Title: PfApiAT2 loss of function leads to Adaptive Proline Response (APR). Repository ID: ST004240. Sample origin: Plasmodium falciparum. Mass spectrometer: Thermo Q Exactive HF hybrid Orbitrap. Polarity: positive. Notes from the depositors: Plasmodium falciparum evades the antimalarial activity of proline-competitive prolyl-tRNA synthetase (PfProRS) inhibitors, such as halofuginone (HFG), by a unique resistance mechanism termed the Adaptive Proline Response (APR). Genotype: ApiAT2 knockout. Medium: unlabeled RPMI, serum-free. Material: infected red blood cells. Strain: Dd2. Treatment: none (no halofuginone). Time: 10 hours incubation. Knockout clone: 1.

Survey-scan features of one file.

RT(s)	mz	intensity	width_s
408	81.728	9.7e5	4
408	718.537	3.2e6	3
408	80.060	6.8e5	2
408	72.081	5.7e5	5
408	793.615	2.0e6	2
408	742.536	9.3e5	4
408	791.597	8.0e5	2
408	80.172	2.8e5	3
409	728.520	3.8e6	3
409	78.503	2.2e6	2
409	78.502	8.9e5	2
409	78.614	8.3e5	2
409	102.128	7.1e5	1
409	774.561	5.9e5	5
409	798.562	4.7e5	3
409	78.613	3.1e5	3
409	726.503	3.0e5	3
409	790.588	2.9e5	2
409	78.279	2.7e5	2
409	120.081	2.1e6	1
409	164.091	4.7e5	5
409	796.545	3.1e5	3
409	128.131	2.0e6	2
409	104.107	5.3e5	2
410	127.125	6.0e5	2
410	765.584	1.3e6	2
410	147.076	1.2e6	3
410	692.521	2.6e6	3
410	72.081	6.7e5	5
410	371.326	5.9e5	3
410	690.505	2.7e5	3
411	124.087	3.3e6	3
411	260.106	2.5e6	4
411	210.050	4.7e5	4
411	149.059	2.8e5	4
411	678.505	3.4e6	3
411	778.593	1.1e6	3
411	776.577	9.5e5	5
411	386.326	4.1e5	3
411	90.091	2.7e5	13
412	173.130	3.0e6	4
412	127.125	2.2e6	3
412	182.985	1.5e6	2
412	102.128	1.4e6	4
412	141.958	1.3e6	2
412	104.107	6.9e5	2
412	159.969	5.1e5	2
412	130.050	4.8e5	6
412	700.487	3.4e5	3
412	157.110	3.5e5	3
413	147.076	2.0e6	3
413	288.289	2.8e5	15
413	218.100	1.0e6	4
413	131.162	3.9e5	15
413	564.358	2.9e5	4
414	139.131	1.0e6	1
414	127.125	1.0e6	2
414	141.000	1.5e6	38
414	101.071	2.4e6	5
414	102.128	1.4e6	6
414	372.310	4.0e5	3
415	87.055	3.6e5	7
415	146.980	3.3e5	14
415	284.331	2.1e6	15
415	202.216	1.4e6	15
415	231.170	7.9e5	4
415	201.123	4.6e5	4
415	174.149	3.1e5	6
415	114.092	3.0e5	33
415	130.086	7.8e5	2
415	72.081	7.5e5	5
415	144.982	6.1e5	7
416	101.071	2.5e6	2
416	147.076	1.9e6	3
416	75.100	8.5e5	2
416	130.097	7.2e5	5
417	118.086	3.2e5	13
417	144.982	7.0e5	7
417	204.226	4.0e5	9
417	186.215	3.2e5	5
417	214.081	2.9e5	8
417	182.081	3.7e6	4
417	101.071	2.5e6	2
417	129.139	1.5e6	9
418	165.054	1.1e6	4
418	136.075	6.2e5	4
418	230.140	4.3e5	9
418	112.112	3.0e5	9
418	247.166	2.9e5	13
418	83.060	7.6e5	11
418	226.045	5.5e5	4
418	226.951	4.2e5	10
418	130.086	2.0e6	3
419	704.485	2.7e5	5
419	588.409	2.9e5	4
420	130.086	1.5e6	2
420	343.295	9.1e5	4
420	292.132	2.3e6	5
420	186.213	3.3e5	10
420	365.277	3.1e5	5
421	90.977	4.0e5	11
421	86.096	3.0e5	2
421	293.136	2.8e5	4
421	214.079	3.1e5	33
422	246.090	5.4e5	4
422	90.091	3.9e5	6
423	90.518	3.3e5	2
423	90.519	6.3e5	4
423	118.065	7.0e5	6
423	150.127	3.8e5	5
424	90.184	6.3e5	2
424	90.295	3.0e5	2
424	90.183	2.7e5	1
424	90.408	2.0e6	4
424	90.406	1.0e6	3
424	398.340	4.8e5	5
424	90.520	9.9e5	3
424	101.071	8.3e5	7
425	694.464	5.7e5	3
425	184.073	1.9e6	5
426	678.468	2.4e6	5
426	799.667	1.6e6	5
426	147.076	1.3e6	10
426	788.669	7.8e5	5
426	700.451	5.1e5	5
426	797.651	3.2e5	3
426	527.250	2.9e5	10
426	72.081	4.3e5	2
427	176.066	1.3e6	4
427	676.453	1.0e6	5
427	783.636	8.5e5	4
427	698.435	2.9e5	4
428	163.133	1.4e6	2
428	192.159	6.6e5	5
429	83.060	4.8e5	3
429	214.081	3.4e5	21
429	186.215	2.8e5	9
429	102.128	1.0e6	4
429	759.634	6.5e5	5
430	757.620	1.4e6	4
430	124.087	7.1e5	9
430	118.065	6.9e5	4
430	214.085	5.2e5	9
430	664.454	4.5e5	6
430	204.226	3.1e5	9
430	186.213	2.7e5	10
430	90.977	3.9e5	8
430	118.123	3.3e5	12
430	733.617	7.3e5	7
430	147.168	6.0e5	10
432	163.133	1.6e6	13
432	150.058	1.4e6	4
432	133.032	4.7e5	4
432	75.100	1.8e6	4
432	666.433	1.2e6	4
432	214.085	5.2e5	2
432	72.081	5.0e5	10
432	102.128	1.1e6	6
432	83.060	4.8e5	10
433	758.568	5.3e5	1
433	734.569	4.1e5	1
433	762.590	3.0e5	1
433	672.420	1.0e6	5
433	166.117	3.6e5	9
434	753.586	8.8e5	3
434	147.076	6.2e5	4
434	706.589	2.2e6	6
434	751.570	7.2e5	3
434	728.574	4.9e5	5
435	231.116	5.4e5	96
435	278.116	4.1e5	3
435	122.081	3.6e5	19
435	78.172	3.0e5	1
436	141.958	3.8e5	2
436	739.571	3.6e5	4
436	182.985	3.5e5	3
437	717.589	1.8e6	4
437	636.422	7.2e5	4
437	715.573	4.1e5	4
437	78.173	2.2e6	4
437	741.528	3.7e5	2
437	186.218	4.1e5	7
437	80.616	6.2e5	2
437	343.787	3.7e5	5
437	72.081	3.1e5	2
438	184.073	2.5e6	4
438	78.172	1.3e6	2
438	78.174	3.0e6	3
438	78.285	1.3e6	3
438	726.057	7.6e5	3
438	78.284	5.6e5	3
438	343.285	9.3e5	5
438	86.096	8.8e5	2
438	80.616	7.1e5	2
438	677.557	3.8e5	4
438	80.728	2.8e5	3
439	80.615	3.0e5	3
440	689.557	2.4e6	3
440	723.539	1.8e6	4
440	104.107	1.7e6	4
440	791.526	7.2e5	3
441	711.539	1.7e6	3
441	675.541	7.8e5	3
441	164.930	2.7e5	3
441	247.144	2.5e6	4
441	123.092	6.3e5	3
441	779.526	6.1e5	3
442	188.070	4.3e5	4
442	703.363	3.7e5	5
443	431.916	2.8e6	8
443	567.891	1.7e6	7
443	668.869	8.6e5	7
443	771.350	7.6e5	6
443	277.098	5.0e5	8
443	337.113	4.2e5	3
443	772.853	4.1e5	7
443	93.203	2.8e5	7
443	697.523	2.1e6	3
443	635.878	1.3e6	7
443	765.511	7.6e5	3
443	232.115	3.2e5	4
444	132.003	6.2e5	8
444	737.358	4.8e5	6
444	160.968	7.2e5	8
444	568.892	5.8e5	7
444	78.095	3.8e5	7
444	736.856	2.1e6	6
444	70.540	4.8e5	7
444	85.649	3.3e5	6
445	432.917	1.1e6	7
445	295.941	5.5e5	8
446	226.940	2.6e6	8
446	364.930	9.2e5	7
446	500.905	7.0e5	7
446	226.970	4.5e5	7
446	226.962	1.3e6	3
446	90.979	1.2e6	3
446	203.223	9.5e5	6
446	90.981	3.0e5	2
446	90.980	7.0e5	1
446	304.058	3.5e5	8
447	185.115	1.9e6	9
447	158.971	5.5e5	4
447	158.958	4.5e5	3
447	92.981	4.3e5	6
447	159.967	2.2e6	8
447	226.963	1.7e6	2
447	158.957	6.5e5	3
447	129.139	3.9e5	7
447	226.933	3.8e5	8
447	146.092	2.8e5	3
449	216.922	1.0e6	5
449	218.919	3.4e5	4
449	352.897	2.8e5	3
449	103.131	2.5e6	1
449	80.948	3.7e5	3
449	420.884	3.1e5	2
450	146.165	2.2e6	8
450	75.100	5.0e5	2
450	103.131	3.0e6	2
450	118.086	9.8e5	1
451	261.144	1.2e6	3
451	83.060	6.7e5	6
451	283.126	6.0e5	3
451	72.081	2.6e6	2
451	305.108	3.1e5	3
451	145.108	2.8e5	4
452	126.137	2.8e6	1
452	142.948	1.4e6	2
452	80.131	1.3e6	1
452	332.121	3.9e5	3
453	233.113	2.1e6	3
453	277.077	5.9e5	3
453	310.139	5.5e5	3
453	299.058	3.0e5	3
453	255.095	8.7e5	2
453	230.037	3.6e5	3
453	367.046	2.8e5	3
453	381.061	2.7e5	4
453	298.024	2.1e6	3
453	269.110	1.8e6	3
453	291.092	7.8e5	4
453	313.074	4.9e5	3
453	132.102	4.2e5	8
453	238.087	3.1e5	3
453	247.128	3.6e6	4
453	229.154	2.5e6	3
453	322.886	5.9e5	5
454	251.136	3.0e5	3
454	377.148	3.7e5	3
454	173.021	3.0e5	4
454	216.985	2.8e5	4
454	306.075	2.0e6	3
454	254.899	7.2e5	6
454	638.438	4.4e5	3
454	195.003	3.2e5	4
454	214.100	3.0e5	12
455	728.407	4.4e5	2
455	393.018	4.0e5	5
455	125.130	2.8e5	4
455	232.917	1.7e6	6
455	371.036	9.6e5	5
455	104.107	7.1e5	9
455	660.420	4.9e5	3
455	300.904	4.8e5	5
455	349.054	1.1e6	5
455	147.076	3.2e5	6
455	530.358	2.7e5	2
456	137.046	8.8e5	5
456	306.870	3.3e5	5
456	508.376	2.8e5	4
456	374.857	2.9e5	4
456	102.091	4.2e5	11
456	214.079	3.1e5	13
456	104.071	9.2e5	1
456	141.958	8.6e5	1
456	182.985	8.4e5	1
456	131.162	4.1e5	12
456	174.160	3.8e5	1
456	159.969	3.1e5	1
456	184.986	3.0e5	1
457	262.906	2.2e6	4
457	284.888	1.1e6	5
457	124.938	8.0e5	5
457	87.044	4.2e5	2
457	230.140	3.5e5	11
457	404.847	3.3e5	4
457	186.230	3.1e5	13
457	202.216	1.5e6	12
457	144.982	1.2e6	9
457	118.086	1.0e6	2
457	594.376	2.9e5	5
457	244.896	2.8e5	4
458	72.081	9.0e5	3
458	83.060	7.5e5	3
458	86.060	6.8e5	2
458	186.213	3.4e5	5
458	134.117	2.8e5	4
458	186.228	2.7e5	9
458	284.331	1.4e6	35
458	118.123	1.3e6	2
458	75.100	9.2e5	11
458	382.865	7.6e5	4
458	124.087	7.0e5	12
458	760.583	2.7e5	11
458	189.123	1.3e6	3
458	144.982	1.2e6	4
458	247.166	5.2e5	9
458	110.097	9.7e5	4
459	90.977	1.9e6	2
459	186.214	3.0e5	5
459	118.123	1.5e6	3
459	158.922	1.8e6	1
460	174.896	1.1e6	1
460	278.880	6.8e5	2
460	248.891	5.1e5	2
460	300.862	4.0e5	2
460	186.213	2.8e5	7
460	632.331	2.7e5	2
460	180.904	3.3e6	2
460	158.922	2.6e6	2
460	242.925	9.1e5	2
460	552.262	7.4e5	2
460	532.316	6.0e5	2
460	148.034	5.6e5	2
460	494.360	4.4e5	3
460	514.306	3.5e5	3
460	214.080	3.1e5	7
460	798.539	3.0e5	3
460	544.338	2.8e5	2
460	182.902	2.7e5	2
460	106.951	4.8e5	3
460	316.836	3.2e5	2
460	560.310	1.8e6	3
460	522.355	9.7e5	3
460	294.854	4.8e5	2
461	164.008	7.7e5	2
461	264.865	6.9e5	2
461	198.876	6.5e5	3
461	179.982	1.8e6	2
461	258.899	1.6e6	3
461	348.826	4.1e5	2
461	332.810	3.1e5	2
461	644.271	2.8e5	2
461	280.839	8.8e5	3
461	72.081	4.1e5	6
462	448.761	4.3e5	3
462	342.860	2.8e5	2
462	190.912	3.1e6	8
462	86.060	1.7e6	2
462	518.300	1.2e6	5
462	176.894	8.7e5	8
462	364.800	8.0e5	3
462	480.344	5.8e5	4
462	426.821	5.0e5	3
462	510.783	4.2e5	7
462	214.850	2.7e6	6
462	104.107	1.6e6	6
462	296.812	1.5e6	5
462	358.834	1.3e6	6
